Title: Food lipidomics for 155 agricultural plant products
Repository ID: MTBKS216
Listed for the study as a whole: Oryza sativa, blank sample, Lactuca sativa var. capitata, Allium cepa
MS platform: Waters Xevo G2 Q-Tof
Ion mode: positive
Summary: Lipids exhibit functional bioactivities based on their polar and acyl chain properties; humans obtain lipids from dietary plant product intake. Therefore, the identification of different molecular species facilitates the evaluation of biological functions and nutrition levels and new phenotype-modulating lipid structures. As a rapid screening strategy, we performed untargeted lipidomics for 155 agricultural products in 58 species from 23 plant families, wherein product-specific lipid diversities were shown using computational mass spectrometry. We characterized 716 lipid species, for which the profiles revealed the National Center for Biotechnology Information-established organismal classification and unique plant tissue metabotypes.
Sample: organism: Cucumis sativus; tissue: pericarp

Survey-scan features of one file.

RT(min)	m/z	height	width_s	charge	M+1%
0.08	188.961	6.0e2	3	-	-
0.10	190.960	7.6e2	3	-	-
0.10	182.986	5.2e2	4	-	-
0.10	149.934	4.6e2	2	-	-
0.10	114.093	4.1e2	1	-	-
0.11	391.280	4.0e2	2	-	-
0.12	190.955	9.6e2	1	-	-
0.13	149.022	4.7e2	4	-	-
0.14	149.931	1.1e3	6	-	-
0.14	215.029	3.6e2	2	-	-
0.15	144.983	6.7e2	6	-	-
0.17	213.185	3.5e2	2	-	-
0.18	169.133	4.0e2	3	-	-
0.19	147.932	9.3e2	11	-	-
0.19	199.167	5.5e2	2	-	-
0.20	182.986	4.3e2	5	-	-
0.21	188.959	7.9e2	6	-	-
0.22	391.284	4.3e2	4	-	-
0.22	149.928	7.0e2	3	-	-
0.22	199.170	4.3e2	3	-	-
0.22	169.133	4.1e2	2	-	-
0.22	129.100	3.7e2	2	-	-
0.23	190.957	8.1e2	6	-	-
0.24	190.962	4.1e2	2	-	-
0.25	204.034	5.9e2	1	-	-
0.25	241.203	4.9e2	1	-	-
0.25	170.070	4.2e2	2	-	-
0.25	122.922	3.9e2	1	-	-
0.25	156.044	1.4e3	3	-	-
0.25	593.179	7.2e2	5	-	-
0.25	283.173	5.5e2	2	-	-
0.26	221.026	1.1e3	3	-	-
0.26	165.053	8.3e2	3	-	-
0.26	182.080	7.4e2	5	-	-
0.26	189.036	7.1e2	2	-	-
0.26	122.926	4.4e2	2	-	-
0.26	227.076	4.3e2	1	-	-
0.26	204.028	1.2e3	2	-	-
0.26	130.159	9.1e2	4	-	-
0.26	132.023	7.5e2	3	-	-
0.26	203.142	6.7e2	6	-	-
0.26	321.134	5.7e2	2	-	-
0.26	411.101	3.9e2	1	-	-
0.26	296.071	3.6e2	2	-	-
0.26	160.038	3.6e2	2	-	-
0.27	184.082	1.3e3	3	-	-
0.27	277.103	6.5e2	3	-	-
0.27	317.068	4.1e2	3	-	-
0.27	222.988	1.4e3	4	-	-
0.27	199.176	7.0e2	3	-	-
0.27	239.153	6.9e2	4	-	-
0.27	206.885	6.4e2	1	-	-
0.27	238.095	5.2e2	1	-	-
0.27	641.200	4.4e2	2	-	-
0.27	420.183	3.6e2	3	-	-
0.28	195.124	1.0e3	2	-	-
0.28	239.148	8.6e2	5	-	-
0.28	397.118	5.9e2	2	-	-
0.28	208.015	5.0e2	2	-	-
0.28	427.165	3.9e2	2	-	-
0.28	271.095	3.7e2	4	-	-
0.28	187.094	3.6e2	4	-	-
0.28	189.041	1.4e3	3	-	-
0.28	217.070	1.0e3	4	-	-
0.28	287.127	9.1e2	5	-	-
0.28	136.061	7.4e2	3	-	-
0.28	241.993	5.9e2	2	-	-
0.28	259.084	5.7e2	2	-	-
0.28	133.065	4.6e2	3	-	-
0.29	130.086	1.5e3	4	-	-
0.29	295.104	8.6e2	3	-	-
0.29	182.084	7.5e2	5	-	-
0.29	220.032	7.5e2	5	-	-
0.29	189.125	5.7e2	5	-	-
0.29	205.113	4.5e2	2	-	-
0.29	243.048	4.2e2	4	-	-
0.29	182.191	3.6e2	4	-	-
0.29	289.031	1.0e3	4	-	-
0.29	199.171	6.2e2	2	-	-
0.29	151.099	5.9e2	4	-	-
0.29	274.036	5.6e2	2	-	-
0.29	218.071	5.2e2	2	-	-
0.29	303.056	5.0e2	2	-	-
0.29	183.104	4.4e2	2	-	-
0.29	159.077	4.2e2	4	-	-
0.29	284.130	4.0e2	4	-	-
0.29	283.177	3.8e2	2	-	-
0.29	220.126	3.7e2	2	-	-
0.29	258.113	3.6e2	2	-	-
0.30	421.146	1.5e3	3	-	-
0.30	205.099	5.5e2	2	-	-
0.30	200.063	5.3e2	1	-	-
0.30	263.015	1.3e3	3	-	-
0.30	167.086	1.1e3	4	-	-
0.30	453.187	1.1e3	3	-	-
0.30	163.062	9.5e2	5	-	-
0.30	183.101	8.3e2	2	-	-
0.30	185.032	7.3e2	4	-	-
0.30	307.076	7.1e2	2	-	-
0.30	195.121	6.6e2	3	-	-
0.30	167.104	6.2e2	4	-	-
0.30	220.118	4.6e2	2	-	-
0.30	469.176	3.6e2	3	-	-
0.31	275.075	1.5e3	4	-	-
0.31	455.131	1.2e3	3	-	-
0.31	305.117	1.2e3	2	-	-
0.31	371.145	9.4e2	2	-	-
0.31	289.083	5.9e2	2	-	-
0.31	381.068	5.8e2	2	-	-
0.31	135.101	5.3e2	4	-	-
0.31	473.222	5.2e2	3	-	-
0.31	175.120	1.3e3	2	-	-
0.31	156.078	8.8e2	4	-	-
0.31	172.133	8.3e2	3	-	-
0.31	387.140	8.1e2	2	-	-
0.31	385.125	5.1e2	3	-	-
0.31	325.142	4.2e2	2	-	-
0.31	191.082	4.1e2	2	-	-
0.32	235.076	4.3e2	2	-	-
0.32	439.205	4.0e2	3	-	-
0.32	421.152	6.2e2	2	-	-
0.32	381.167	5.6e2	1	-	-
0.32	170.131	5.3e2	2	-	-
0.32	188.962	5.2e2	3	-	-
0.32	357.126	4.2e2	2	-	-
0.32	457.205	3.8e2	5	-	-
0.32	585.272	3.6e2	3	-	-
0.32	456.199	3.5e2	3	-	-
0.33	487.205	6.0e2	2	-	-
0.33	271.149	5.6e2	1	-	-
0.33	201.152	4.8e2	2	-	-
0.33	471.211	4.7e2	2	-	-
0.33	133.105	4.6e2	4	-	-
0.33	365.176	3.9e2	4	-	-
0.33	155.107	1.2e3	7	-	-
0.33	197.117	1.1e3	4	-	-
0.33	225.151	8.0e2	2	-	-
0.33	269.133	4.9e2	4	-	-
0.33	199.180	4.5e2	4	-	-
0.33	139.114	4.4e2	2	-	-
0.33	437.188	4.3e2	1	-	-
0.33	199.132	3.6e2	3	-	-
0.33	256.169	3.6e2	4	-	-
0.34	502.176	1.0e3	2	-	-
0.34	207.138	6.0e2	2	-	-
0.34	457.218	5.0e2	4	-	-
0.34	569.239	3.7e2	1	-	-
0.34	201.130	3.7e2	2	-	-
0.34	503.165	7.0e2	1	-	-
0.34	529.241	4.7e2	2	-	-
0.35	147.930	8.4e2	2	-	-
0.35	439.231	6.3e2	3	-	-
0.35	209.157	5.5e2	3	-	-
0.35	215.164	4.6e2	2	-	-
0.35	200.071	4.1e2	1	-	-
0.35	233.156	7.7e2	6	-	-
0.35	209.152	5.5e2	2	-	-
0.35	156.112	4.6e2	4	-	-
0.35	251.158	4.2e2	2	-	-
0.35	173.118	9.2e2	6	-	-
0.35	170.123	6.7e2	4	-	-
0.35	480.246	6.6e2	5	-	-
0.35	155.974	6.6e2	2	-	-
0.35	139.110	3.9e2	2	-	-
0.35	191.141	3.5e2	4	-	-
0.36	231.156	1.3e3	3	-	-
0.36	213.110	8.0e2	2	-	-
0.36	275.199	4.7e2	2	-	-
0.36	169.136	3.7e2	3	-	-
0.36	225.146	1.5e3	4	-	-
0.36	202.125	7.4e2	2	-	-
0.36	219.174	6.7e2	4	-	-
0.36	293.026	4.4e2	3	-	-
0.36	211.136	4.0e2	4	-	-
0.36	241.140	3.9e2	3	-	-
0.36	479.125	3.6e2	2	-	-
0.36	466.263	3.5e2	3	-	-
0.37	485.196	1.4e3	5	-	-
0.37	170.128	6.7e2	3	-	-
0.37	149.930	6.1e2	3	-	-
0.37	151.113	5.9e2	1	-	-
0.37	167.109	4.8e2	8	-	-
0.37	223.136	4.4e2	2	-	-
0.37	125.095	3.6e2	3	-	-
0.37	369.132	7.2e2	4	-	-
0.37	157.124	6.2e2	2	-	-
0.37	163.134	4.4e2	3	-	-
0.37	289.175	4.1e2	2	-	-
0.38	187.127	1.4e3	6	-	-
0.38	235.172	8.9e2	2	-	-
0.38	353.155	7.4e2	2	-	-
0.38	241.147	4.8e2	3	-	-
0.38	295.022	4.1e2	1	-	-
0.38	269.176	3.7e2	4	-	-
0.38	195.139	3.5e2	5	-	-
0.38	211.127	3.5e2	2	-	-
0.38	336.049	7.8e2	4	-	-
0.38	193.131	5.1e2	3	-	-
0.38	185.120	4.8e2	2	-	-
0.38	167.103	3.7e2	3	-	-
